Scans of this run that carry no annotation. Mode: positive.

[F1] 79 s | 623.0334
Top: 540.006,623.032
High: 475.995,477.989,558.018
Mid: 269.940,289.945,331.954,351.961,373.963,393.972,413.976,415.973,455.987,541.009
Low: 125.992,391.971,395.962,457.987

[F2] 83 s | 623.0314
Top: 540.008,623.033
High: 477.990,558.018
Mid: 331.957,351.963,393.972,413.976,415.972,455.986,475.991,541.013
Low: 289.945,329.959,333.946,395.972,457.981,478.990,559.022

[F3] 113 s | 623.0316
Top: 540.006,623.031
High: 477.988,558.017
Mid: 289.943,331.953,393.972,413.980,415.974,455.990,457.984,475.994,541.007
Low: 309.950,349.964,351.961,353.960,478.993,559.017

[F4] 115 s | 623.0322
Top: 540.007,623.031
High: 477.991,558.017
Mid: 287.949,290.928,329.959,331.954,351.961,373.964,393.971,413.977,415.975,455.988,475.994,541.011
Low: 289.941,291.939,457.990,478.988

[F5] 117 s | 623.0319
Top: 540.007,623.031
High: 477.989,558.016
Mid: 289.943,331.956,351.962,353.957,393.969,413.976,415.973,455.990,457.981,475.994,541.009,559.021
Low: 290.928,333.949,349.969,373.966,391.974,395.967,478.996

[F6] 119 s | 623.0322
Top: 540.007,623.030
High: 393.972,477.989,558.016
Mid: 289.946,331.954,351.961,413.977,415.975,455.992,475.994,478.994,541.009
Low: 291.940,292.925,311.946,373.965,391.979,395.967,457.985

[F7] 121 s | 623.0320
Top: 540.005,623.032
High: 475.996,477.988,558.017
Mid: 269.937,331.955,351.960,393.972,413.977,415.971,455.988,541.009,559.024
Low: 289.943,373.964,457.982,478.988

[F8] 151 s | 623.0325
Top: 540.007,623.031
High: 477.990,558.018
Mid: 331.954,351.960,353.959,393.972,413.977,415.972,455.989,457.981,475.996,541.012
Low: 289.942,292.920,311.951,329.958,478.987,559.019

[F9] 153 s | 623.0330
Top: 540.006,623.032
High: 475.992,477.989,558.017
Mid: 289.944,329.957,331.955,333.950,351.957,393.970,413.979,415.972,455.990,457.983,478.996,541.005
Low: 269.937,291.941,373.964,391.976,395.970,559.017

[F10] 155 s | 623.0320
Top: 540.006,623.033
High: 477.990,558.016
Mid: 331.955,351.960,393.970,413.976,415.972,455.987,475.991,478.987,541.008,559.014
Low: 125.993,269.936,333.950,373.962,457.986,494.007,495.991

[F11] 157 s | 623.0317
Top: 540.007,623.032
High: 477.989,558.018
Mid: 331.956,351.962,393.973,413.979,415.975,455.990,475.995,541.007
Low: 247.933,289.947,395.968,457.988,478.976

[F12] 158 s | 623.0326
Top: 540.006,623.032
High: 477.990,558.016
Mid: 269.938,289.942,331.955,351.962,353.955,393.972,413.978,415.971,455.989,475.993,541.008
Low: 290.930,329.960,371.966,373.968,559.016

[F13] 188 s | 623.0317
Top: 540.006,623.033
High: 477.989,558.014
Mid: 351.960,393.972,413.979,415.972,455.987,457.983,475.994,541.011
Low: 125.991,311.945,478.994

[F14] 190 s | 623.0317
Top: 540.007,623.034
High: 477.989,558.018
Mid: 245.939,331.957,393.971,413.978,415.976,455.987,475.990,541.010
Low: 289.943,309.956,351.963,352.944,391.978,394.969,411.985,457.984

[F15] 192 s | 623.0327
Top: 540.007,623.032
High: 475.994,477.989,558.018
Mid: 289.944,291.940,331.954,351.960,393.971,413.978,415.971,455.987,457.987,541.008
Low: 125.992,287.950,311.950,333.953,373.965,395.965,478.986

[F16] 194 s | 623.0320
Top: 540.005,623.031
High: 393.970,477.990,558.015
Mid: 269.938,289.944,331.955,333.951,351.962,395.966,413.978,415.972,455.987,475.996,478.985,541.010
Low: 287.952,311.953,349.962,457.983,602.031

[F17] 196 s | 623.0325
Top: 540.007,623.032
High: 393.973,455.988,475.996,477.989,558.016
Mid: 289.944,291.941,331.950,351.962,413.978,415.973,457.982,541.012
Low: 373.965,559.014

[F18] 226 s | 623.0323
Top: 540.006,623.032
High: 477.988,558.015
Mid: 331.957,393.971,413.979,415.977,455.991,475.994,541.011
Low: 287.949,351.961,395.969,416.954,478.986,559.022

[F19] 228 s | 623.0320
Top: 540.006,623.033
High: 455.988,477.990,558.016
Mid: 269.939,289.943,331.953,351.964,393.970,413.978,415.974,475.993,541.014
Low: 123.040,209.078,291.942,333.950,349.963,395.960,457.984,559.020,602.024

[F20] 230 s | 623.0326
Top: 540.007,623.031
High: 477.989,558.015
Mid: 331.956,351.962,393.971,413.973,415.978,455.989,475.993,541.014
Low: 123.041,269.937,289.944,411.979,457.988

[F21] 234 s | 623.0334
Top: 540.007,623.031
High: 393.970,477.990,558.019
Mid: 269.939,287.950,290.930,331.953,351.963,413.975,415.974,455.985,475.996,541.007
Low: 289.945,353.958

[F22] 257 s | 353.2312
Top: 353.231
Mid: 95.085,97.067,137.100,139.076,153.090,165.092,179.109,180.112,181.084,235.098,237.113,351.181,351.209
Low: 105.068,115.078,120.082,123.118,124.043,137.056,163.072,168.998,193.088,219.107,295.144

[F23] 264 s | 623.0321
Top: 540.004,623.034
High: 477.990,558.016
Mid: 123.042,289.943,331.953,351.957,393.973,395.963,413.980,415.976,455.989,457.984,475.993,541.009
Low: 123.081,125.992,209.079,223.094,237.107,291.937,353.959,373.967,411.981,478.979,494.001,495.999,559.024

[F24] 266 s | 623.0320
Top: 540.006,623.031
High: 477.990,558.017
Mid: 181.086,197.080,331.955,393.971,413.976,415.974,455.991,457.990,475.994,541.009,559.019
Low: 97.064,123.040,123.080,137.056,179.106,237.111,247.935,251.127,269.940,311.952,323.148,373.970,478.987,621.432

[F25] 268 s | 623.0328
Top: 540.006,623.033
High: 477.990,558.018
Mid: 291.944,331.956,351.962,353.957,393.970,395.971,413.980,415.974,455.989,457.986,475.997,541.012,559.017
Low: 97.066,125.993,181.084,287.947,289.938,295.152,373.961,478.987

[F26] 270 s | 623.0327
Top: 540.007,623.032
High: 477.987,558.012
Mid: 123.042,223.096,289.943,291.940,331.955,351.961,393.968,413.978,415.973,455.986,475.996,541.009,559.013
Low: 109.102,193.083,237.110,353.954,395.966,457.983

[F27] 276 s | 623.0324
Top: 540.006,623.032
High: 477.988,558.016
Mid: 209.078,289.942,393.969,413.980,415.973,455.990,475.994,541.008,559.017
Low: 125.993,137.060,181.082,291.938,331.955,351.961,353.963,391.976,457.982,478.989

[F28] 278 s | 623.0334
Top: 540.006,623.031
High: 477.990,558.017
Mid: 123.042,289.945,331.952,351.962,393.970,413.975,415.972,455.989,475.996,478.994,541.011
Low: 123.082,137.056,181.084,265.107,367.181,457.991

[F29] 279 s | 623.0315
Top: 540.008,623.030
High: 475.990,477.989,558.016
Mid: 137.057,193.083,197.080,323.144,331.959,393.970,413.980,415.972,455.991,457.983,478.980,541.007
Low: 351.967,353.957,371.965,559.021

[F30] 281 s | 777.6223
Top: 777.621
Low: 97.065,123.041,123.081,124.086,137.057,149.096,165.055,165.094,179.103,181.087,181.122,183.064,193.086,195.108,197.080,198.085,209.080,221.119,237.111,253.106,255.118,269.132,295.150,335.148,365.189,379.172,383.173,407.250,419.204,441.207,443.224,467.259,707.550,708.548,775.382

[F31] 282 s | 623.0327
Top: 540.006,623.031
High: 477.989,558.016
Mid: 123.040,289.943,291.936,351.965,353.955,393.970,413.978,415.974,455.984,475.997,541.010
Low: 99.044,125.992,137.058,209.079,245.938,269.936,287.944,323.146,331.950,395.967,411.982

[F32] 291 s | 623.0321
Top: 540.005,623.030
High: 475.998,477.990,558.016
Mid: 237.111,281.100,309.136,331.955,351.964,352.946,367.141,393.968,413.979,415.975,453.171,455.989,541.009
Low: 123.044,123.081,179.107,193.083,195.063,197.076,223.097,329.953,333.950,373.970,539.214,559.029

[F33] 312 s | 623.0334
Top: 540.006,623.031
High: 477.991,558.019
Mid: 97.067,137.057,195.098,209.077,237.110,309.955,323.148,351.961,352.945,393.971,413.978,415.975,455.986,457.986,475.990,541.003
Low: 123.040,125.991,147.118,181.085,307.149,325.162,331.956,353.161,391.975,395.969

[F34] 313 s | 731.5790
Top: 731.580
Mid: 137.058
Low: 123.043,131.071,179.070,193.084,195.099,197.079,197.119,209.079,211.095,223.092,224.101,237.113,253.105,255.125,265.105,269.139,283.122,295.155,309.173,311.145,323.147,329.154,341.162,351.146,367.176,383.208,385.187,391.245,397.183,415.197,421.226,433.288,455.221,729.406

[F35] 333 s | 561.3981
Top: 561.395
High: 123.042
Mid: 97.066,111.085,123.080,137.059,151.076,163.073,165.092,179.069,179.110,181.087,193.084,193.127,197.079,209.079,211.096,237.112,237.139,239.086,247.091,255.120,267.114,277.108,277.141,279.122,283.118,295.156,319.150,323.147,327.177,357.155,369.192,559.280,559.373,559.401

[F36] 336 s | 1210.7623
Top: 483.317,568.369
High: 370.237,569.380,681.457,794.544
Mid: 123.042,175.116,181.087,209.078,211.092,235.132,251.089,251.122,253.159,263.106,352.223,357.212,371.233,385.246,425.216,429.220,484.327,530.329,570.369,682.460,728.447,743.597,744.626,795.534

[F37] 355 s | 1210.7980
Top: 568.371
High: 483.317,569.374,681.455,794.539
Mid: 352.222,370.235,484.321,570.376,682.455,795.537
Low: 242.149,253.151,271.167,312.228,371.241,485.325,553.373,611.419,683.459,796.546,841.578,1009.629,1010.619

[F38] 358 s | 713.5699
Top: 713.568
Low: 209.080

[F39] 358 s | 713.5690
Top: 713.569
Low: 123.042,137.057,181.082,197.078,209.079,211.094,223.095,237.110,253.106,283.112,306.279,307.156,369.189,395.169,397.184,411.202

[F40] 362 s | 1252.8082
Top: 568.371
High: 370.234,483.319,569.373,681.454,794.538
Mid: 352.224,484.320,570.375,682.458,795.540
Low: 184.135,253.156,271.165,353.224,371.239,385.247,459.280,683.462,685.451,796.546,1051.640

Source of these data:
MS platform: impact HD
This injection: run type: blank; method: LC-MS/MS, Bruker impact HD
Title: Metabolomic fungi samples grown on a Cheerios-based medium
